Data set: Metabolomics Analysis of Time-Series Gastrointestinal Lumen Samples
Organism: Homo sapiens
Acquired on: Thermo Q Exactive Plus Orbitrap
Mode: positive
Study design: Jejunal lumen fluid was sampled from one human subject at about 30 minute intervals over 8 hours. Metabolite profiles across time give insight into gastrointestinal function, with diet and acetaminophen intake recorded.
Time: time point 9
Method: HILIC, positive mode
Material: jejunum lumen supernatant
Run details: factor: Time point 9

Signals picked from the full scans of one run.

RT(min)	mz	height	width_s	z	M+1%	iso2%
2.48	192.1390	2.1e5	27	1	17	-
2.48	84.0810	2.1e5	28	-	-	-
2.49	214.1464	5.6e5	3	-	-	-
2.49	214.0363	3.5e5	2	-	-	-
2.50	102.1280	1.3e6	8	-	-	-
2.50	445.2133	8.3e5	7	1	30	-
2.50	181.0726	2.9e5	10	-	-	-
2.50	214.0301	4.6e5	2	-	-	-
2.51	168.0660	3.6e5	3	-	-	-
2.52	88.1123	8.9e5	7	-	-	-
2.52	123.1000	8.2e5	10	1	4	4
2.53	61.0400	4.8e5	3	-	-	-
2.53	301.1402	4.1e5	15	1	20	-
2.53	568.2955	2.4e5	8	-	-	-
2.54	188.1075	2.4e6	2	1	13	-
2.54	102.1280	1.3e6	3	-	-	-
2.54	88.1123	8.3e5	3	-	-	-
2.54	101.0793	6.1e5	2	-	-	-
2.55	150.1282	3.3e5	4	-	-	-
2.56	61.0400	4.6e5	5	-	-	-
2.56	79.0214	2.7e5	19	-	-	-
2.56	426.3225	2.5e5	5	1	34	-
2.57	184.1338	6.3e5	3	1	9	-
2.58	180.1137	1.1e6	3	1	8	-
2.58	381.1454	6.1e5	6	1	26	-
2.58	240.1501	6.7e5	3	-	-	-
2.59	60.0447	9.3e5	5	-	-	-
2.59	92.0371	3.2e5	4	-	-	-
2.59	74.0967	1.8e6	2	-	-	-
2.60	88.1123	8.6e5	4	1	8	-
2.60	74.0966	1.8e6	2	-	-	-
2.61	77.0388	1.6e6	5	1	8	-
2.61	101.0793	6.0e5	12	-	-	-
2.62	72.0810	2.0e5	25	-	-	-
2.63	214.0351	4.1e5	2	-	-	-
2.64	130.1594	1.9e6	1	-	-	-
2.64	60.0447	9.4e5	3	-	-	-
2.64	298.0976	5.1e5	4	-	-	-
2.64	150.1282	2.3e5	4	-	-	-
2.66	88.1123	8.2e5	3	-	-	-
2.66	214.0332	6.3e5	29	-	-	-
2.66	184.1125	2.3e5	2	-	-	-
2.68	74.0966	1.9e6	1	-	-	-
2.68	149.1077	4.0e5	3	-	-	-
2.69	214.1091	2.4e5	24	-	-	-
2.69	144.9825	1.4e6	53	-	-	-
2.69	158.0816	2.7e5	4	-	-	-
2.70	74.0966	1.9e6	4	-	-	-
2.70	214.1443	3.5e5	3	-	-	-
2.70	77.0387	1.7e6	5	-	-	-
2.70	432.3886	2.1e5	69	-	-	-
2.71	61.0400	5.1e5	9	-	-	-
2.71	180.1023	3.7e5	3	-	-	-
2.72	102.1280	1.3e6	5	-	-	-
2.72	88.1123	8.3e5	6	-	-	-
2.72	248.1286	3.2e5	3	-	-	-
2.73	77.0387	1.5e6	3	-	-	-
2.73	214.0363	3.4e5	3	-	-	-
2.74	178.1231	4.8e5	7	-	-	-
2.74	193.1090	4.2e5	3	-	-	-
2.74	195.0657	3.1e5	11	1	10	-
2.75	102.1280	1.3e6	4	-	-	-
2.75	60.0447	7.7e5	4	-	-	-
2.77	571.3142	9.7e5	8	1	21	-
2.78	102.1280	1.2e6	3	-	-	-
2.78	214.1446	5.0e5	2	-	-	-
2.78	214.0298	4.3e5	5	1	7	-
2.79	142.0041	2.0e5	2	-	-	-
2.81	60.0447	8.7e5	2	-	-	-
2.82	242.1507	3.2e5	14	-	-	-
2.83	176.1074	1.9e6	4	1	13	-
2.83	74.0966	1.8e6	5	-	-	-
2.83	340.2602	2.0e5	7	-	-	-
2.84	127.0505	2.8e5	9	-	-	-
2.84	61.0400	5.0e5	4	-	-	-
2.84	111.0919	2.5e5	32	-	-	-
2.85	88.1123	8.4e5	5	-	-	-
2.85	396.1924	2.7e5	4	1	29	-
2.85	142.0042	1.9e5	14	-	-	-
2.86	60.0447	8.0e5	4	-	-	-
2.86	135.1019	7.6e5	19	-	-	-
2.86	214.0364	2.7e5	4	-	-	-
2.86	214.1487	5.9e5	18	1	11	-
2.87	147.0444	1.8e5	4	-	-	-
2.88	238.1465	4.1e5	2	-	-	-
2.88	338.1795	2.9e5	2	-	-	-
2.89	74.0966	1.9e6	5	-	-	-
2.89	215.0703	7.3e5	5	1	9	-
2.89	209.1188	2.2e5	4	-	-	-
2.90	210.1150	9.0e5	4	1	9	-
2.90	193.0883	3.6e5	4	-	-	-
2.91	77.0386	1.5e6	3	-	-	-
2.91	247.1083	3.4e5	6	-	-	-
2.91	190.1230	3.1e5	6	1	13	-
2.91	72.0810	1.9e5	23	-	-	-
2.91	136.1124	6.1e5	12	-	-	-
2.91	339.3460	4.4e5	12	1	7	-
2.91	86.0602	3.5e5	6	-	-	-
2.91	218.1183	3.0e5	4	-	-	-
2.93	102.1280	1.3e6	6	-	-	-
